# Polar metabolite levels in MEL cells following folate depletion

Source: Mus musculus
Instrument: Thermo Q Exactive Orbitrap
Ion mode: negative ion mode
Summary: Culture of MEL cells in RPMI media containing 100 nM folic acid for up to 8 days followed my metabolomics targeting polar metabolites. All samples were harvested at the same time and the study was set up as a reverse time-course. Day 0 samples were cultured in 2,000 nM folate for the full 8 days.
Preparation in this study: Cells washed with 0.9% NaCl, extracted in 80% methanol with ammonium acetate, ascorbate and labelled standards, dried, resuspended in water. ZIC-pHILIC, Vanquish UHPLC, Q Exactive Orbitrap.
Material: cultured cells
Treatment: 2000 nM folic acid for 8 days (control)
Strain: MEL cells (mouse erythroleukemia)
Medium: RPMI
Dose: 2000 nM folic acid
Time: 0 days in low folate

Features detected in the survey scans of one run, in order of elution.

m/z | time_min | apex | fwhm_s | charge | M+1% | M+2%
199.008 | 2.41 | 1.7e5 | 18 | - | - | -
193.109 | 2.41 | 6.0e4 | 15 | - | - | -
120.973 | 2.41 | 4.3e4 | 114 | - | - | -
700.534 | 2.41 | 4.3e4 | 48 | - | - | -
310.176 | 2.41 | 2.2e4 | 18 | - | - | -
213.964 | 2.43 | 2.3e5 | 12 | - | - | -
203.003 | 2.43 | 1.2e5 | 10 | - | - | -
154.037 | 2.43 | 3.0e4 | 42 | - | - | -
226.997 | 2.43 | 2.7e4 | 6 | - | - | -
147.046 | 2.45 | 2.6e4 | 15 | - | - | -
199.062 | 2.48 | 8.0e4 | 61 | - | - | -
454.319 | 2.48 | 5.9e4 | 53 | - | - | -
168.031 | 2.48 | 3.7e4 | 16 | - | - | -
166.015 | 2.48 | 2.7e4 | 15 | - | - | -
215.129 | 2.48 | 2.3e4 | 20 | - | - | -
177.093 | 2.48 | 2.2e4 | 60 | - | - | -
153.031 | 2.48 | 2.2e4 | 9 | - | - | -
164.036 | 2.50 | 5.1e4 | 25 | - | - | -
151.040 | 2.53 | 2.0e5 | 12 | - | - | -
137.025 | 2.53 | 9.0e4 | 18 | - | - | -
172.992 | 2.53 | 8.1e4 | 9 | - | - | -
206.083 | 2.53 | 6.3e4 | 34 | - | - | -
214.073 | 2.53 | 3.6e4 | 9 | - | - | -
154.051 | 2.53 | 2.9e4 | 41 | - | - | -
279.125 | 2.53 | 2.8e4 | 37 | - | - | -
193.088 | 2.53 | 2.7e4 | 19 | - | - | -
185.082 | 2.55 | 4.4e5 | 35 | - | - | -
149.001 | 2.55 | 3.8e5 | 10 | 1 | 7 | -
179.012 | 2.55 | 4.9e4 | 7 | - | - | -
180.016 | 2.55 | 2.8e4 | 29 | - | - | -
248.024 | 2.55 | 2.6e4 | 10 | - | - | -
111.938 | 2.55 | 2.4e4 | 31 | - | - | -
225.114 | 2.55 | 2.3e4 | 13 | - | - | -
171.013 | 2.58 | 5.0e5 | 15 | 1 | 7 | -
144.111 | 2.58 | 2.2e4 | 23 | - | - | -
92.022 | 2.60 | 1.8e5 | 10 | - | - | -
74.991 | 2.60 | 1.5e5 | 12 | - | - | -
138.020 | 2.60 | 1.0e5 | 25 | - | - | -
193.018 | 2.60 | 9.3e4 | 15 | - | - | -
170.997 | 2.60 | 8.7e4 | 213 | - | - | -
125.061 | 2.60 | 5.8e4 | 31 | - | - | -
180.034 | 2.60 | 4.7e4 | 16 | - | - | -
93.002 | 2.60 | 3.9e4 | 7 | - | - | -
355.066 | 2.60 | 3.4e4 | 12 | - | - | -
381.233 | 2.60 | 2.7e4 | 15 | - | - | -
210.049 | 2.60 | 2.5e4 | 13 | - | - | -
94.978 | 2.62 | 7.5e4 | 10 | - | - | -
247.065 | 2.62 | 5.5e4 | 25 | - | - | -
127.004 | 2.62 | 3.0e4 | 13 | - | - | -
309.281 | 2.62 | 3.0e4 | 35 | - | - | -
297.172 | 2.62 | 2.7e4 | 25 | - | - | -
192.104 | 2.62 | 2.4e4 | 13 | - | - | -
395.391 | 2.62 | 2.4e4 | 20 | - | - | -
131.072 | 2.65 | 1.9e5 | 41 | - | - | -
194.083 | 2.65 | 2.3e4 | 12 | - | - | -
186.086 | 2.67 | 4.5e4 | 34 | - | - | -
381.205 | 2.67 | 2.7e4 | 20 | - | - | -
154.015 | 2.67 | 2.7e4 | 89 | - | - | -
421.228 | 2.67 | 2.2e4 | 23 | - | - | -
202.055 | 2.70 | 5.6e4 | 29 | - | - | -
823.586 | 2.70 | 2.1e4 | 15 | - | - | -
83.014 | 2.72 | 3.2e5 | 12 | - | - | -
371.061 | 2.72 | 2.4e5 | 20 | 1 | 23 | -
232.925 | 2.72 | 1.8e5 | 6 | - | - | -
172.070 | 2.72 | 1.0e5 | 29 | - | - | -
159.030 | 2.72 | 7.7e4 | 22 | - | - | -
109.942 | 2.72 | 5.3e4 | 202 | - | - | -
141.056 | 2.72 | 5.2e4 | 32 | - | - | -
227.141 | 2.72 | 5.0e4 | 89 | - | - | -
192.067 | 2.72 | 3.9e4 | 34 | - | - | -
165.056 | 2.72 | 3.2e4 | 29 | - | - | -
275.169 | 2.72 | 3.1e4 | 35 | - | - | -
235.135 | 2.72 | 2.5e4 | 12 | - | - | -
134.048 | 2.75 | 4.1e5 | 20 | - | - | -
181.992 | 2.75 | 1.6e5 | 13 | - | - | -
220.066 | 2.75 | 9.8e4 | 29 | - | - | -
160.044 | 2.75 | 8.3e4 | 26 | - | - | -
172.098 | 2.75 | 7.3e4 | 37 | - | - | -
250.948 | 2.75 | 7.1e4 | 251 | - | - | -
204.125 | 2.75 | 6.4e4 | 16 | - | - | -
289.094 | 2.75 | 3.3e4 | 15 | - | - | -
170.102 | 2.75 | 2.7e4 | 32 | - | - | -
273.066 | 2.75 | 2.1e4 | 12 | - | - | -
206.013 | 2.77 | 5.3e4 | 18 | - | - | -
201.023 | 2.77 | 2.8e4 | 13 | - | - | -
220.147 | 2.77 | 2.6e4 | 32 | - | - | -
83.025 | 2.77 | 2.5e4 | 67 | - | - | -
296.083 | 2.80 | 5.8e4 | 16 | - | - | -
148.041 | 2.80 | 4.3e4 | 13 | - | - | -
118.041 | 2.80 | 4.2e4 | 13 | - | - | -
204.052 | 2.80 | 3.3e4 | 23 | - | - | -
72.009 | 2.82 | 1.0e5 | 10 | - | - | -
233.104 | 2.82 | 8.9e4 | 42 | - | - | -
115.040 | 2.84 | 3.7e5 | 21 | 1 | 7 | -
356.173 | 2.84 | 6.1e4 | 61 | - | - | -
128.072 | 2.84 | 2.9e4 | 41 | - | - | -
184.062 | 2.84 | 2.2e4 | 38 | - | - | -
353.344 | 2.84 | 2.1e4 | 7 | - | - | -
232.925 | 2.87 | 1.2e5 | 10 | - | - | -
144.031 | 2.87 | 1.0e5 | 19 | - | - | -
